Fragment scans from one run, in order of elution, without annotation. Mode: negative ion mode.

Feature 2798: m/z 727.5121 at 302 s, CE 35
{94.9558, 0.22}
{112.9856, 0.32}
{126.1584, 0.19}
{207.1963, 0.20}
{236.9071, 0.23}
{236.9642, 0.19}
{462.4078, 0.37}
{480.4150, 0.39}
{691.5405, 1.00}
{727.5175, 0.81}

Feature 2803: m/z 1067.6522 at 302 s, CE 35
{214.1190, 0.04}
{418.2076, 0.10}
{536.2491, 0.05}
{550.2667, 0.04}
{691.3445, 0.04}
{735.3696, 0.04}
{969.6392, 0.05}
{987.6498, 0.38}
{1031.6754, 1.00}
{1067.6534, 0.05}

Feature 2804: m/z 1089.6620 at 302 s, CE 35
{238.1965, 0.05}
{305.9407, 0.06}
{317.1691, 0.06}
{400.3942, 0.06}
{438.1592, 0.06}
{519.4940, 0.07}
{901.2041, 0.07}
{999.6550, 0.06}
{1010.0513, 0.06}
{1043.6562, 1.00}

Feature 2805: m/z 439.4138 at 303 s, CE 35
{70.0376, 0.25}
{113.9247, 0.33}
{150.9443, 0.25}
{199.1690, 0.42}
{206.9037, 0.27}
{362.7191, 0.29}
{374.2136, 0.31}
{439.4133, 1.00}

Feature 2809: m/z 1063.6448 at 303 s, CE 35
{143.8194, 0.03}
{159.0758, 0.03}
{277.9612, 0.04}
{333.7365, 0.04}
{379.8565, 0.04}
{403.6783, 0.04}
{647.7311, 0.05}
{697.3286, 0.05}
{834.6567, 0.04}
{1017.6395, 1.00}

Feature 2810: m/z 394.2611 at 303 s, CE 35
{116.0499, 1.00}
{181.1561, 0.26}
{191.9451, 0.47}
{259.9709, 0.25}
{292.1071, 0.22}

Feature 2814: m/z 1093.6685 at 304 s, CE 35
{137.9916, 0.07}
{180.8870, 0.08}
{409.2474, 0.09}
{535.6127, 0.08}
{649.5792, 0.08}
{742.0888, 0.09}
{1013.6636, 0.39}
{1057.6901, 1.00}
{1068.2047, 0.09}
{1082.9430, 0.10}

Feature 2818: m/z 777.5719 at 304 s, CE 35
{116.0707, 0.04}
{168.1129, 0.05}
{186.1232, 0.04}
{336.3250, 0.03}
{405.3461, 0.03}
{411.2589, 0.06}
{488.4196, 0.28}
{506.4302, 0.28}
{536.4404, 0.14}
{731.5662, 1.00}

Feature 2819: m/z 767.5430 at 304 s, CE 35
{116.0708, 0.04}
{168.1131, 0.06}
{186.1234, 0.04}
{336.3244, 0.04}
{411.2592, 0.06}
{488.4196, 0.37}
{506.4303, 0.39}
{536.4407, 0.10}
{731.5660, 1.00}
{767.5420, 0.67}

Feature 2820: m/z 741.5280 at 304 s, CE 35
{116.0709, 0.04}
{168.1131, 0.07}
{186.1236, 0.05}
{379.3307, 0.05}
{411.2591, 0.07}
{462.4044, 0.38}
{480.4149, 0.34}
{510.4255, 0.11}
{705.5505, 1.00}
{741.5271, 0.67}

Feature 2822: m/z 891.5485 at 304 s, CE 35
{99.9251, 0.07}
{100.9329, 0.75}
{115.9199, 0.45}
{158.9745, 1.00}
{418.0598, 0.05}
{481.4398, 0.06}
{554.3672, 0.05}
{583.3412, 0.06}
{599.9019, 0.06}
{749.4769, 0.06}

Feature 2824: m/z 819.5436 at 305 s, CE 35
{102.1328, 0.06}
{112.9848, 1.00}
{115.1087, 0.06}
{153.1934, 0.07}
{185.0377, 0.09}
{228.9235, 0.09}
{647.1947, 0.09}
{685.6802, 0.11}
{705.5499, 0.21}
{819.5400, 0.12}

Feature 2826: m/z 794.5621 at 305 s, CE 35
{164.0704, 0.17}
{177.1355, 0.20}
{210.0876, 0.19}
{248.2682, 0.19}
{275.8735, 0.20}
{338.8210, 0.21}
{445.9100, 0.19}
{593.6014, 0.21}
{731.5662, 0.86}
{794.5642, 1.00}

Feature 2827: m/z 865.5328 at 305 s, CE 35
{100.9329, 0.62}
{115.9199, 0.40}
{158.9745, 1.00}
{179.1579, 0.03}
{208.9590, 0.03}
{233.2918, 0.04}
{234.2645, 0.04}
{308.9703, 0.04}
{329.0942, 0.04}
{607.1403, 0.04}

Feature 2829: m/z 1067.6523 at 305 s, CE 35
{225.1474, 0.05}
{294.1595, 0.05}
{350.7600, 0.06}
{418.2064, 0.07}
{575.9834, 0.05}
{691.3455, 0.06}
{760.9333, 0.05}
{987.6478, 0.29}
{1031.6754, 1.00}
{1067.6539, 0.07}

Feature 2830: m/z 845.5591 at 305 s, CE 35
{112.9849, 1.00}
{125.8941, 0.12}
{126.0285, 0.11}
{129.9793, 0.11}
{237.2564, 0.13}
{603.1807, 0.23}

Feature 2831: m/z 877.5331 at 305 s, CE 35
{100.9330, 0.74}
{115.9201, 0.47}
{158.9746, 1.00}
{185.0959, 0.16}
{391.0478, 0.20}
{438.7424, 0.21}
{548.0032, 0.21}
{572.5897, 0.22}
{587.9031, 0.21}
{622.4079, 0.22}

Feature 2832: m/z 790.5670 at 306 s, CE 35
{168.1129, 0.04}
{379.3303, 0.07}
{411.2594, 0.05}
{462.4045, 0.25}
{480.4150, 0.25}
{510.4246, 0.18}
{677.2144, 0.04}
{705.5509, 1.00}
{744.4003, 0.06}
{744.5688, 0.12}

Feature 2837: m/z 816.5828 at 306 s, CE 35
{168.1126, 0.04}
{185.1651, 0.03}
{186.1237, 0.05}
{411.2588, 0.06}
{488.4194, 0.27}
{490.7585, 0.03}
{506.4300, 0.26}
{536.4399, 0.16}
{574.5020, 0.03}
{731.5660, 1.00}

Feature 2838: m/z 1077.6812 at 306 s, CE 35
{398.8217, 0.16}
{415.2317, 0.18}
{459.0276, 0.17}
{540.6036, 0.15}
{710.6801, 0.15}
{794.2191, 0.14}
{857.9080, 0.15}
{958.0835, 0.14}
{987.6472, 0.32}
{1031.6747, 1.00}

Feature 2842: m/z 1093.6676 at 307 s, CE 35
{209.8125, 0.14}
{282.0922, 0.17}
{412.3427, 0.14}
{498.8103, 0.14}
{533.4612, 0.15}
{538.6918, 0.15}
{752.0983, 0.14}
{898.1567, 0.17}
{1013.6700, 0.32}
{1057.6912, 1.00}

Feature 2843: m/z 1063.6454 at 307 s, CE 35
{165.1891, 0.21}
{317.3325, 0.20}
{326.1390, 0.20}
{411.6936, 0.26}
{412.9348, 0.23}
{545.5981, 0.25}
{592.9445, 0.25}
{775.0334, 0.23}
{822.4054, 0.26}
{1017.6403, 1.00}

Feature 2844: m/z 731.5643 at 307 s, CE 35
{130.9709, 0.16}
{463.2911, 0.38}
{488.4219, 0.27}
{506.4342, 0.37}
{553.3394, 0.47}
{595.3873, 0.32}
{647.8376, 0.16}
{685.4392, 0.76}
{685.5640, 0.18}
{731.5726, 1.00}

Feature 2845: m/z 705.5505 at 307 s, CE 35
{193.8618, 0.21}
{235.9005, 0.21}
{462.4091, 0.46}
{464.2610, 0.26}
{480.4193, 0.29}
{705.5572, 1.00}

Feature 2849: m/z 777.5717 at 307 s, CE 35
{116.0708, 0.04}
{168.1130, 0.05}
{186.1235, 0.04}
{336.3250, 0.03}
{405.3463, 0.04}
{411.2589, 0.05}
{488.4196, 0.28}
{506.4302, 0.28}
{536.4406, 0.13}
{731.5661, 1.00}

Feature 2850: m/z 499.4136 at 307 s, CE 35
{239.8438, 0.05}
{422.1474, 0.06}
{453.4097, 0.06}
{462.0367, 0.06}
{499.4142, 1.00}

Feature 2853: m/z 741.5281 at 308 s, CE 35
{116.0706, 0.04}
{168.1127, 0.06}
{186.1233, 0.04}
{310.3091, 0.05}
{411.2587, 0.07}
{462.4040, 0.34}
{480.4144, 0.37}
{510.4247, 0.11}
{705.5504, 1.00}
{741.5269, 0.66}

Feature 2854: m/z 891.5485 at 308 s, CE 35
{99.9250, 0.04}
{100.9329, 0.92}
{115.9200, 0.47}
{116.9280, 0.03}
{158.9746, 1.00}
{411.1259, 0.02}
{488.5334, 0.02}
{531.1443, 0.02}
{565.8334, 0.02}
{734.5468, 0.02}

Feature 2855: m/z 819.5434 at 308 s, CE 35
{94.0245, 0.02}
{112.9849, 1.00}
{133.1405, 0.03}
{166.0810, 0.03}
{462.4043, 0.05}
{705.5507, 0.17}
{731.5649, 0.04}
{819.5457, 0.05}

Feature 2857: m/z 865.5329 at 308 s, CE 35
{99.9251, 0.03}
{100.9329, 0.71}
{115.9200, 0.54}
{116.9280, 0.03}
{158.9746, 1.00}
{222.1754, 0.02}
{267.2600, 0.02}
{273.7458, 0.02}
{594.7531, 0.03}
{603.5328, 0.02}

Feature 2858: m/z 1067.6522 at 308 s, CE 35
{159.9496, 0.16}
{219.8500, 0.22}
{233.1346, 0.23}
{417.7477, 0.21}
{634.0848, 0.24}
{876.4766, 0.21}
{939.5730, 0.26}
{987.5073, 0.26}
{987.6458, 0.31}
{1031.6772, 1.00}

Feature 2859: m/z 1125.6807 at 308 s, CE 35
{183.8312, 0.09}
{191.1503, 0.10}
{216.9497, 0.09}
{221.0733, 0.10}
{268.8512, 0.09}
{382.9427, 0.10}
{903.0051, 0.11}
{968.3218, 0.11}
{1036.6556, 0.22}
{1080.6786, 1.00}

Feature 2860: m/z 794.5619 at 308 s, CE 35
{399.0928, 0.08}
{404.4248, 0.10}
{429.7651, 0.09}
{464.4615, 0.09}
{488.4207, 0.15}
{501.7268, 0.10}
{573.6896, 0.08}
{731.5654, 0.43}
{788.3411, 0.09}
{794.5613, 1.00}

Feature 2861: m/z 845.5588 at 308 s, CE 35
{112.9849, 1.00}
{139.0065, 0.11}
{174.9837, 0.05}
{201.8129, 0.05}
{255.9188, 0.06}
{269.9321, 0.06}
{312.1127, 0.07}
{322.7005, 0.06}
{732.5715, 0.12}
{743.9688, 0.06}

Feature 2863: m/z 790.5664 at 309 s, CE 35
{116.0708, 0.05}
{168.1132, 0.05}
{411.2597, 0.10}
{462.4048, 0.33}
{480.4146, 0.32}
{510.4245, 0.16}
{523.5848, 0.05}
{705.5508, 1.00}
{714.3953, 0.04}
{744.5704, 0.08}

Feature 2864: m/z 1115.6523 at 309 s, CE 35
{190.7928, 0.07}
{197.1598, 0.08}
{237.2313, 0.08}
{346.3425, 0.08}
{550.2668, 0.11}
{656.7384, 0.09}
{966.0153, 0.09}
{968.1262, 0.09}
{1035.6460, 0.22}
{1079.6755, 1.00}

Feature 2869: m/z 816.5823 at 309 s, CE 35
{130.0865, 0.04}
{168.1130, 0.07}
{186.1238, 0.05}
{336.3248, 0.04}
{405.3453, 0.04}
{411.2595, 0.06}
{488.4196, 0.34}
{506.4304, 0.33}
{536.4403, 0.15}
{731.5662, 1.00}

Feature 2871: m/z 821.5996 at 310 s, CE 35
{103.1160, 0.03}
{105.0570, 0.04}
{109.9750, 0.04}
{112.9848, 0.13}
{229.2515, 0.05}
{488.4201, 0.27}
{506.4303, 0.27}
{536.4398, 0.08}
{731.5660, 1.00}
{757.8646, 0.06}

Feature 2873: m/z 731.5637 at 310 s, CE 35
{371.1879, 0.15}
{435.9137, 0.16}
{463.2889, 0.33}
{488.4254, 0.52}
{506.4344, 0.43}
{536.4457, 0.16}
{553.3405, 0.41}
{595.3872, 0.24}
{685.4385, 0.63}
{731.5728, 1.00}

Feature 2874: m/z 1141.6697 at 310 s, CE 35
{118.8831, 0.30}
{145.0966, 0.37}
{154.8143, 0.44}
{408.1485, 0.50}
{422.0802, 0.57}
{431.7320, 0.52}
{457.9763, 0.51}
{1079.6775, 1.00}
{1103.8643, 0.54}
{1106.6964, 0.92}

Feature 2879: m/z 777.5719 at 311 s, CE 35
{130.0862, 0.03}
{168.1129, 0.07}
{186.1233, 0.05}
{336.3250, 0.04}
{405.3461, 0.03}
{411.2585, 0.04}
{488.4196, 0.29}
{506.4303, 0.25}
{536.4406, 0.16}
{731.5663, 1.00}

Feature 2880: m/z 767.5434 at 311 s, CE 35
{168.1129, 0.07}
{186.1234, 0.05}
{336.3250, 0.04}
{405.3461, 0.04}
{411.2589, 0.07}
{488.4195, 0.37}
{506.4301, 0.38}
{536.4404, 0.12}
{731.5660, 1.00}
{767.5424, 0.63}

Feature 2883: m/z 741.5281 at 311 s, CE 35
{130.0863, 0.04}
{168.1129, 0.06}
{186.1233, 0.06}
{310.3094, 0.05}
{411.2590, 0.07}
{462.4041, 0.37}
{480.4145, 0.43}
{510.4250, 0.13}
{705.5507, 1.00}
{741.5272, 0.59}

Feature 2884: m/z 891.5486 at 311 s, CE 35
{99.9250, 0.03}
{100.9329, 0.73}
{115.9200, 0.48}
{158.9746, 1.00}

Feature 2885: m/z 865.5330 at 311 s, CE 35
{99.9251, 0.04}
{100.9329, 0.81}
{115.9200, 0.46}
{116.9281, 0.04}
{158.9745, 1.00}
{194.8071, 0.04}
{353.3329, 0.04}
{562.8134, 0.05}
{687.4917, 0.04}
{689.5597, 0.05}

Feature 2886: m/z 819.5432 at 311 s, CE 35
{88.8644, 0.03}
{91.0734, 0.03}
{112.9849, 1.00}
{323.3964, 0.05}
{480.4159, 0.08}
{487.7447, 0.07}
{705.5508, 0.11}
{731.5623, 0.07}
{734.5768, 0.09}

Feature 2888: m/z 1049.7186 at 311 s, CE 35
{326.1458, 0.12}
{458.6679, 0.10}
{495.2427, 0.40}
{648.4290, 0.12}
{763.8280, 0.10}
{915.6620, 0.90}
{959.6879, 1.00}
{977.9701, 0.11}
{1003.7124, 0.42}
{1037.9937, 0.10}

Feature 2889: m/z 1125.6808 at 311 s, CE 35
{120.8454, 0.07}
{166.8632, 0.07}
{171.8196, 0.08}
{203.0817, 0.09}
{250.1690, 0.08}
{416.6967, 0.08}
{668.2957, 0.10}
{1036.6516, 0.33}
{1080.6783, 1.00}
{1103.1161, 0.10}

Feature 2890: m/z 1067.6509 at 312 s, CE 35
{130.9476, 0.68}
{181.9683, 0.68}
{437.4426, 0.79}
{492.3248, 0.79}
{526.5749, 0.86}
{554.9542, 0.82}
{575.9444, 0.79}
{627.1179, 1.00}
{634.6144, 0.87}
{800.7540, 0.94}

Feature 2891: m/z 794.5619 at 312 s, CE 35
{310.8447, 0.08}
{350.2395, 0.08}
{357.8180, 0.08}
{437.1057, 0.08}
{488.4207, 0.11}
{506.4294, 0.20}
{607.6294, 0.08}
{725.5339, 0.09}
{731.5663, 0.68}
{794.5620, 1.00}

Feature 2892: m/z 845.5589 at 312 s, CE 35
{112.9849, 1.00}
{251.7539, 0.07}
{280.8281, 0.06}
{305.3156, 0.06}
{348.8665, 0.07}
{391.8306, 0.06}
{398.3124, 0.06}
{418.2934, 0.06}
{717.2933, 0.07}
{732.5716, 0.15}

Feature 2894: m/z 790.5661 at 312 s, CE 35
{168.1130, 0.05}
{186.1237, 0.07}
{310.3105, 0.06}
{411.2589, 0.10}
{462.4041, 0.39}
{480.4151, 0.28}
{510.4250, 0.14}
{573.8730, 0.05}
{705.5503, 1.00}
{744.5716, 0.12}

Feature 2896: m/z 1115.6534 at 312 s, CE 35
{106.8880, 0.04}
{188.0817, 0.06}
{220.9151, 0.08}
{403.0347, 0.07}
{466.2075, 0.11}
{507.6672, 0.08}
{968.7444, 0.08}
{1028.5962, 0.09}
{1035.6497, 0.31}
{1079.6749, 1.00}

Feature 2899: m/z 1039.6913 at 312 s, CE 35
{298.1513, 0.22}
{341.8667, 0.17}
{365.1656, 0.16}
{489.2024, 0.17}
{495.2431, 0.54}
{897.6515, 0.38}
{915.6612, 0.99}
{959.6870, 1.00}
{1003.7115, 0.74}
{1039.6871, 0.36}

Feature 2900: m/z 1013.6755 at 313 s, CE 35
{239.9189, 0.30}
{312.1985, 0.28}
{332.3540, 0.29}
{417.9323, 0.33}
{495.2426, 0.41}
{586.3867, 0.30}
{840.0626, 0.29}
{889.6502, 0.44}
{908.0532, 0.31}
{933.6706, 1.00}

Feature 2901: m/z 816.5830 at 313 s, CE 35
{168.1130, 0.05}
{186.1235, 0.05}
{298.2481, 0.03}
{336.3239, 0.03}
{411.2588, 0.05}
{488.4197, 0.25}
{506.4307, 0.33}
{536.4407, 0.22}
{684.3521, 0.03}
{731.5661, 1.00}

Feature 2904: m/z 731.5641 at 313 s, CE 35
{100.9336, 0.28}
{153.9838, 0.19}
{303.2470, 0.18}
{463.2895, 0.28}
{488.4228, 0.44}
{506.4353, 0.50}
{553.3345, 0.37}
{595.3856, 0.33}
{685.4395, 0.37}
{731.5716, 1.00}

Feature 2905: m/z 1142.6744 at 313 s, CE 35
{148.1751, 0.23}
{161.9402, 0.27}
{174.8645, 0.24}
{185.8196, 0.25}
{192.0830, 0.25}
{203.1614, 0.26}
{205.1431, 0.31}
{589.6296, 0.36}
{716.7085, 0.32}
{1079.6779, 1.00}

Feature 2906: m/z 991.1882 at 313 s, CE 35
{130.8662, 0.56}
{153.1547, 0.70}
{206.0684, 0.72}
{249.9312, 0.81}
{310.8083, 0.93}
{357.8396, 0.80}
{436.9240, 0.82}
{496.3862, 0.93}
{680.2794, 1.00}

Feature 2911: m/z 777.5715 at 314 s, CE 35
{130.0863, 0.04}
{168.1129, 0.08}
{186.1233, 0.05}
{336.3248, 0.03}
{405.3461, 0.04}
{411.2586, 0.07}
{488.4195, 0.33}
{506.4301, 0.32}
{536.4404, 0.14}
{731.5659, 1.00}

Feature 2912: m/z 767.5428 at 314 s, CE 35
{130.0864, 0.04}
{168.1131, 0.06}
{186.1235, 0.05}
{336.3253, 0.04}
{411.2588, 0.07}
{488.4197, 0.38}
{506.4304, 0.39}
{536.4408, 0.11}
{731.5663, 1.00}
{767.5427, 0.66}

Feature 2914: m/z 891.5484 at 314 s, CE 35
{99.9252, 0.04}
{100.9329, 0.58}
{115.9200, 0.51}
{116.9279, 0.03}
{158.9746, 1.00}
{678.5192, 0.02}

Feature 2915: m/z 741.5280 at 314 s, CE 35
{130.0863, 0.06}
{168.1131, 0.05}
{186.1236, 0.07}
{379.3305, 0.05}
{411.2592, 0.08}
{462.4040, 0.36}
{480.4147, 0.38}
{510.4253, 0.13}
{705.5508, 1.00}
{741.5269, 0.84}

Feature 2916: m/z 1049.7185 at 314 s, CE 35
{151.0869, 0.06}
{326.1459, 0.07}
{368.1921, 0.11}
{451.2301, 0.11}
{495.2428, 0.50}
{897.6514, 0.12}
{915.6608, 0.71}
{941.6812, 0.08}
{959.6879, 1.00}
{1003.7122, 0.31}

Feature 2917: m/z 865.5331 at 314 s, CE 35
{100.9329, 0.83}
{102.1007, 0.08}
{115.9200, 0.33}
{138.9053, 0.10}
{158.9745, 1.00}
{211.1540, 0.10}
{237.1522, 0.10}
{449.1179, 0.11}
{661.7900, 0.13}

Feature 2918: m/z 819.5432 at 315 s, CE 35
{103.1378, 0.15}
{112.9848, 1.00}
{114.9989, 0.15}
{179.9938, 0.23}
{211.9066, 0.25}
{451.8684, 0.23}
{579.0227, 0.25}
{731.5674, 0.32}
{794.3505, 0.26}

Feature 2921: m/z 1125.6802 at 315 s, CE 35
{280.3351, 0.12}
{307.0851, 0.13}
{348.7926, 0.13}
{536.2518, 0.12}
{664.0070, 0.14}
{689.8205, 0.14}
{717.4506, 0.14}
{766.0217, 0.12}
{1036.6548, 0.39}
{1080.6788, 1.00}

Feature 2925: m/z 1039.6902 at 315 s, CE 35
{345.3196, 0.09}
{421.8611, 0.08}
{451.2294, 0.17}
{495.2430, 0.55}
{569.0388, 0.08}
{614.8771, 0.08}
{915.6614, 0.81}
{959.6873, 1.00}
{1003.7130, 0.50}
{1039.6881, 0.14}

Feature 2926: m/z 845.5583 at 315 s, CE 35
{112.9849, 1.00}
{316.1775, 0.05}
{332.9443, 0.05}
{506.4302, 0.05}
{508.8717, 0.04}
{633.4916, 0.04}
{633.5516, 0.04}
{731.5666, 0.19}
{840.3887, 0.05}
{845.5617, 0.07}

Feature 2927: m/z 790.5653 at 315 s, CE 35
{289.3213, 0.18}
{351.8582, 0.18}
{418.5063, 0.18}
{462.4062, 0.29}
{480.4150, 0.23}
{487.2497, 0.19}
{543.8576, 0.22}
{705.5516, 1.00}
{744.3871, 0.24}
{744.5701, 0.44}

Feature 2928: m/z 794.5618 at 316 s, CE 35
{164.8988, 0.08}
{186.1234, 0.09}
{244.8173, 0.11}
{431.7796, 0.10}
{506.4259, 0.13}
{533.4505, 0.11}
{702.5528, 0.12}
{731.5655, 0.43}
{758.5903, 0.28}
{794.5613, 1.00}

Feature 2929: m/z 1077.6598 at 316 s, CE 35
{236.1024, 0.03}
{365.1599, 0.02}
{554.2393, 0.04}
{570.4243, 0.04}
{697.3325, 0.05}
{699.4838, 0.03}
{864.5616, 0.04}
{902.5997, 0.03}
{1031.6548, 1.00}
{1031.7817, 0.03}

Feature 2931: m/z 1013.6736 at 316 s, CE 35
{368.1928, 0.09}
{451.2292, 0.12}
{484.4252, 0.07}
{495.2433, 0.44}
{496.2516, 0.09}
{871.6282, 0.08}
{889.6454, 0.72}
{933.6715, 1.00}
{977.6982, 0.40}
{1013.6751, 0.17}

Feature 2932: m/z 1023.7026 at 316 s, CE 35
{368.1907, 0.06}
{468.2560, 0.06}
{495.2423, 0.23}
{496.2468, 0.19}
{872.6425, 0.08}
{889.6393, 0.08}
{890.5623, 0.07}
{890.6484, 0.70}
{934.6751, 1.00}
{978.6995, 0.35}

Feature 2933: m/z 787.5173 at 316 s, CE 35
{87.0560, 0.24}
{112.9849, 1.00}
{159.9224, 0.38}
{364.2404, 0.52}
{593.2197, 0.64}
{668.6002, 0.53}

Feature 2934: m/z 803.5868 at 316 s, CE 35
{106.1134, 0.03}
{168.1134, 0.05}
{301.0424, 0.04}
{411.2605, 0.07}
{514.4360, 0.27}
{532.4471, 0.31}
{538.4579, 0.05}
{562.4583, 0.14}
{612.1157, 0.05}
{757.5822, 1.00}

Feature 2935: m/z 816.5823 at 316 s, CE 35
{130.0863, 0.04}
{168.1131, 0.06}
{186.1233, 0.07}
{344.1725, 0.03}
{354.0926, 0.03}
{411.2589, 0.04}
{488.4203, 0.36}
{506.4312, 0.26}
{536.4414, 0.18}
{731.5667, 1.00}

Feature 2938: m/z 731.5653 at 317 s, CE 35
{100.9336, 0.36}
{158.9754, 0.36}
{462.2875, 0.34}
{463.2901, 0.49}
{488.4228, 0.53}
{536.4434, 0.41}
{552.3371, 0.39}
{553.3400, 0.52}
{685.4364, 0.97}
{731.5756, 1.00}

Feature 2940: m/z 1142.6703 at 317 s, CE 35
{106.1074, 0.75}
{139.0170, 0.70}
{180.0618, 0.78}
{277.0177, 0.94}
{472.5587, 0.99}
{629.1677, 1.00}
{800.8344, 1.00}

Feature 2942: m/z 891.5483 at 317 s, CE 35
{99.9251, 0.03}
{100.9329, 0.68}
{115.9200, 0.51}
{158.9746, 1.00}
{241.9852, 0.03}
{246.2398, 0.03}
{341.9992, 0.03}
{840.1520, 0.03}
{850.7741, 0.03}
{866.5898, 0.04}

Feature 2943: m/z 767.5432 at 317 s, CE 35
{130.0864, 0.05}
{168.1131, 0.08}
{186.1236, 0.07}
{405.3462, 0.06}
{411.2589, 0.08}
{488.4195, 0.48}
{506.4302, 0.42}
{536.4403, 0.12}
{731.5657, 1.00}
{767.5421, 0.70}

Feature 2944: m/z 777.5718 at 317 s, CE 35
{130.0864, 0.03}
{168.1130, 0.04}
{186.1236, 0.03}
{336.3251, 0.03}
{405.3461, 0.03}
{411.2588, 0.06}
{488.4196, 0.32}
{506.4302, 0.33}
{536.4406, 0.14}
{731.5660, 1.00}

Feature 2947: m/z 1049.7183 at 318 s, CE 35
{221.7452, 0.07}
{248.9577, 0.09}
{495.2420, 0.45}
{532.1228, 0.08}
{762.5602, 0.09}
{885.2274, 0.09}
{915.6604, 0.92}
{938.3314, 0.08}
{959.6860, 1.00}
{1003.7092, 0.31}

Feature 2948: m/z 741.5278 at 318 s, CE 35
{168.1130, 0.12}
{391.1027, 0.10}
{411.2607, 0.10}
{462.4045, 0.34}
{480.4148, 0.24}
{540.0164, 0.11}
{540.4557, 0.10}
{618.2421, 0.11}
{705.5510, 1.00}
{741.5276, 0.73}

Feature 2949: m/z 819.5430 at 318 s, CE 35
{97.0901, 0.51}
{105.0628, 0.52}
{112.9848, 0.82}
{181.1395, 0.79}
{401.4418, 0.92}
{567.9777, 0.91}
{597.5262, 1.00}
{601.8562, 1.00}
{638.4690, 0.95}
{731.5660, 0.96}

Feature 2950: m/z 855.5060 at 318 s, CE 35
{96.9197, 0.33}
{112.9850, 1.00}
{269.0333, 0.69}
{404.8872, 0.62}
{640.1339, 0.67}
{659.5073, 0.93}
{812.8152, 0.83}

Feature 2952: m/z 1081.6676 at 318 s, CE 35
{186.1241, 0.05}
{293.2942, 0.05}
{432.2202, 0.10}
{550.2639, 0.09}
{667.2733, 0.05}
{705.3606, 0.05}
{1001.6648, 0.42}
{1024.5055, 0.06}
{1045.6892, 1.00}
{1081.6633, 0.08}

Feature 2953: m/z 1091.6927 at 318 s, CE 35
{156.8450, 0.05}
{283.3067, 0.05}
{329.9805, 0.05}
{432.2242, 0.07}
{911.6202, 0.09}
{955.6545, 0.10}
{1001.6641, 0.34}
{1040.7244, 0.06}
{1045.6816, 1.00}
{1091.6957, 0.07}

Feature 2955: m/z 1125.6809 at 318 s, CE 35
{135.9546, 0.27}
{170.9390, 0.37}
{291.1705, 0.37}
{367.2603, 0.35}
{407.0285, 0.40}
{441.5031, 0.37}
{530.7860, 0.35}
{547.7824, 0.35}
{975.4803, 0.37}
{1080.6792, 1.00}

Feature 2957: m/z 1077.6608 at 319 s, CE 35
{365.1606, 0.04}
{554.2385, 0.06}
{570.4223, 0.02}
{697.3319, 0.04}
{699.4826, 0.06}
{864.5604, 0.06}
{902.5966, 0.03}
{1031.6545, 1.00}

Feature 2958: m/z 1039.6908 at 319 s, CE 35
{297.0203, 0.33}
{339.7209, 0.26}
{354.7502, 0.29}
{495.2411, 0.46}
{897.6525, 0.36}
{915.6616, 0.68}
{959.6836, 1.00}
{1003.7124, 0.58}
{1015.6154, 0.31}
{1036.8448, 0.28}

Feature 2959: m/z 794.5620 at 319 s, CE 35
{204.0866, 0.11}
{238.8839, 0.13}
{401.0430, 0.15}
{515.4405, 0.28}
{533.4510, 0.15}
{552.8062, 0.14}
{731.5636, 0.27}
{758.5858, 0.64}
{771.4690, 0.15}
{794.5601, 1.00}

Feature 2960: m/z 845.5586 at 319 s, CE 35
{112.9848, 1.00}
{251.9160, 0.07}
{260.8026, 0.07}
{281.7596, 0.07}
{293.9708, 0.07}
{330.9997, 0.08}
{361.2615, 0.07}
{513.7491, 0.08}
{674.7880, 0.08}
{731.5681, 0.13}

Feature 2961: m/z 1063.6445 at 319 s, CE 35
{236.1027, 0.03}
{365.1589, 0.05}
{556.4117, 0.03}
{637.5264, 0.03}
{682.4013, 0.03}
{697.3300, 0.06}
{757.7308, 0.04}
{850.5400, 0.03}
{899.7744, 0.04}
{1017.6381, 1.00}

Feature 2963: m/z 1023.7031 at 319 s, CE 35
{368.1917, 0.08}
{451.2289, 0.07}
{468.2531, 0.08}
{495.2423, 0.50}
{496.2521, 0.08}
{871.6353, 0.14}
{889.5514, 0.05}
{889.6451, 0.75}
{933.6710, 1.00}
{977.6961, 0.40}

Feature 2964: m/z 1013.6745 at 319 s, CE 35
{274.0088, 0.11}
{368.1926, 0.12}
{451.2294, 0.22}
{468.2564, 0.14}
{495.2428, 0.64}
{871.6380, 0.21}
{889.6451, 1.00}
{933.6716, 0.94}
{977.6974, 0.84}
{1013.6715, 0.19}

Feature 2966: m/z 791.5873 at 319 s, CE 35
{130.0864, 0.05}
{168.1130, 0.05}
{186.1236, 0.04}
{199.1800, 0.02}
{405.3459, 0.03}
{425.2742, 0.05}
{488.4195, 0.28}
{506.4302, 0.27}
{536.4407, 0.18}
{745.5815, 1.00}

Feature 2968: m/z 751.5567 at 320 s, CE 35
{112.9852, 0.09}
{173.9290, 0.11}
{235.9434, 0.11}
{273.2301, 0.12}
{462.4046, 0.23}
{480.4149, 0.30}
{483.0973, 0.16}
{598.1846, 0.14}
{705.4882, 0.20}
{705.5504, 1.00}

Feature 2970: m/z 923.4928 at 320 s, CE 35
{112.0807, 0.59}
{123.1504, 0.63}
{128.1031, 0.66}
{136.0864, 0.72}
{365.6662, 0.94}
{683.1855, 1.00}
{800.9222, 0.97}

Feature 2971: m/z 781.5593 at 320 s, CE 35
{130.0863, 0.08}
{168.1129, 0.07}
{312.2633, 0.04}
{405.3459, 0.06}
{425.2744, 0.11}
{488.4195, 0.45}
{506.4304, 0.44}
{536.4406, 0.14}
{745.5817, 1.00}
{781.5580, 0.69}

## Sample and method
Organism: Homo sapiens
MS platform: Obitrap ID-X Tribrid
Study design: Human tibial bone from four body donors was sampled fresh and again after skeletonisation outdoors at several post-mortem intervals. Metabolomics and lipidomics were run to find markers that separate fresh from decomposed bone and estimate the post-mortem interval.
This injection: decomposition stage: Skeletonised; time: 834 days post-mortem; clinical group: deceased body donor; method: HILIC, negative ESI, metabolomics; material: tibial bone
Data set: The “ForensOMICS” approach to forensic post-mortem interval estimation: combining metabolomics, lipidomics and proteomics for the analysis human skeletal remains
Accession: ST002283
